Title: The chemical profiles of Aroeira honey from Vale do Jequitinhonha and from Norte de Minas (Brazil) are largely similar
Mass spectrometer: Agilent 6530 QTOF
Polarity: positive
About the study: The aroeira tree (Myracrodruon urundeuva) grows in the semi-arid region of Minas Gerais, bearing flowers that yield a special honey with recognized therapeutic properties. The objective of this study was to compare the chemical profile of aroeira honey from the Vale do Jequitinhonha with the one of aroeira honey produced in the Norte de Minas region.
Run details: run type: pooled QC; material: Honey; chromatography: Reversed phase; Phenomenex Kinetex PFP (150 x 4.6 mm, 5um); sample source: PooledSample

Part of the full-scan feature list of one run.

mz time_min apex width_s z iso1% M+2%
337.115 11.93 2.6e3 6 - - -
108.078 11.93 2.4e3 78 - - -
133.924 11.93 1.9e3 8 - - -
265.020 11.93 1.7e3 12 - - -
201.015 11.93 1.6e3 7 - - -
368.066 11.93 1.3e3 10 - - -
313.170 11.93 1.2e3 6 - - -
339.129 11.93 1.2e3 7 - - -
429.235 11.93 1.1e3 4 - - -
381.079 11.93 1.1e3 6 - - -
223.089 11.94 2.0e3 6 - - -
308.139 11.94 1.1e3 6 - - -
293.126 11.94 4.3e3 5 1 24 -
148.109 11.94 3.4e3 59 - - -
249.106 11.94 3.3e3 5 - - -
441.173 11.94 1.8e3 4 - - -
312.157 11.94 1.6e3 4 - - -
427.094 11.94 1.6e3 9 - - -
186.145 11.94 1.3e3 10 - - -
137.094 11.94 1.3e3 10 - - -
441.299 11.94 1.3e3 3 - - -
447.793 11.94 1.1e3 9 - - -
441.167 11.95 1.8e3 5 - - -
349.090 11.95 1.7e3 4 - - -
207.097 11.95 1.1e3 8 - - -
251.120 11.95 1.1e3 11 - - -
273.168 11.95 1.1e3 4 - - -
247.128 11.96 2.5e3 7 - - -
455.178 11.96 2.5e3 7 1 42 44
209.077 11.96 2.4e3 5 - - -
102.124 11.96 2.2e3 29 - - -
348.082 11.96 1.8e3 27 - - -
163.071 11.96 1.7e3 9 - - -
244.937 11.96 1.7e3 14 - - -
139.004 11.96 1.4e3 7 - - -
477.162 11.96 1.2e3 5 - - -
350.226 11.96 1.2e3 3 - - -
361.144 11.96 1.1e3 5 - - -
405.242 11.97 3.2e3 10 - - -
181.082 11.97 1.8e3 3 - - -
396.177 11.97 1.6e3 5 - - -
427.138 11.97 1.6e3 9 - - -
112.951 11.97 1.6e3 23 - - -
119.082 11.97 1.3e3 26 - - -
445.793 11.98 2.9e3 38 1 31 -
176.982 11.98 2.3e3 4 - - -
129.098 11.98 1.8e3 19 - - -
297.235 11.98 1.8e3 6 - - -
373.077 11.98 1.5e3 4 - - -
382.170 11.98 1.5e3 3 - - -
162.110 11.98 1.2e3 7 - - -
144.098 11.98 1.2e3 7 - - -
150.126 11.98 1.2e3 5 - - -
429.132 11.98 1.1e3 9 - - -
150.088 11.98 1.1e3 3 - - -
100.953 11.99 2.0e3 37 - - -
232.131 11.99 2.0e3 8 - - -
221.111 11.99 1.4e3 3 - - -
279.114 11.99 1.2e3 8 - - -
146.059 11.99 1.1e3 6 - - -
297.107 11.99 3.2e3 4 - - -
220.108 11.99 3.1e3 4 - - -
257.114 11.99 2.4e3 4 - - -
397.140 11.99 1.7e3 6 - - -
261.130 11.99 1.2e3 5 - - -
421.207 11.99 1.2e3 7 - - -
361.087 11.99 1.1e3 5 - - -
313.124 12.00 3.1e3 3 - - -
200.104 12.00 1.9e3 3 - - -
241.085 12.00 1.5e3 6 - - -
251.158 12.00 1.4e3 7 - - -
111.085 12.00 1.3e3 6 - - -
477.821 12.00 1.2e3 13 - - -
116.926 12.00 1.2e3 4 - - -
223.062 12.00 1.1e3 4 - - -
216.975 12.00 1.1e3 11 - - -
450.241 12.01 3.7e3 4 2 44 -
149.049 12.01 2.4e3 5 - - -
367.123 12.01 1.7e3 4 - - -
273.129 12.01 1.5e3 5 - - -
441.292 12.01 1.4e3 6 - - -
476.212 12.01 1.2e3 3 - - -
349.184 12.01 1.1e3 3 - - -
367.161 12.02 4.8e3 5 - - -
335.101 12.02 4.8e3 44 1 22 -
367.062 12.02 3.8e3 29 - - -
159.079 12.02 1.8e3 15 - - -
428.159 12.02 1.7e3 4 - - -
126.963 12.02 1.6e3 22 - - -
369.061 12.02 1.6e3 3 - - -
299.146 12.02 1.1e3 5 - - -
167.028 12.02 1.1e3 9 - - -
353.240 12.03 3.7e3 4 - - -
143.059 12.03 1.2e3 4 - - -
118.064 12.03 1.2e3 5 - - -
185.119 12.05 3.4e3 5 - - -
143.960 12.06 4.6e3 6 - - -
182.984 12.06 3.7e3 5 - - -
185.042 12.06 3.3e3 4 - - -
128.987 12.06 3.1e3 3 - - -
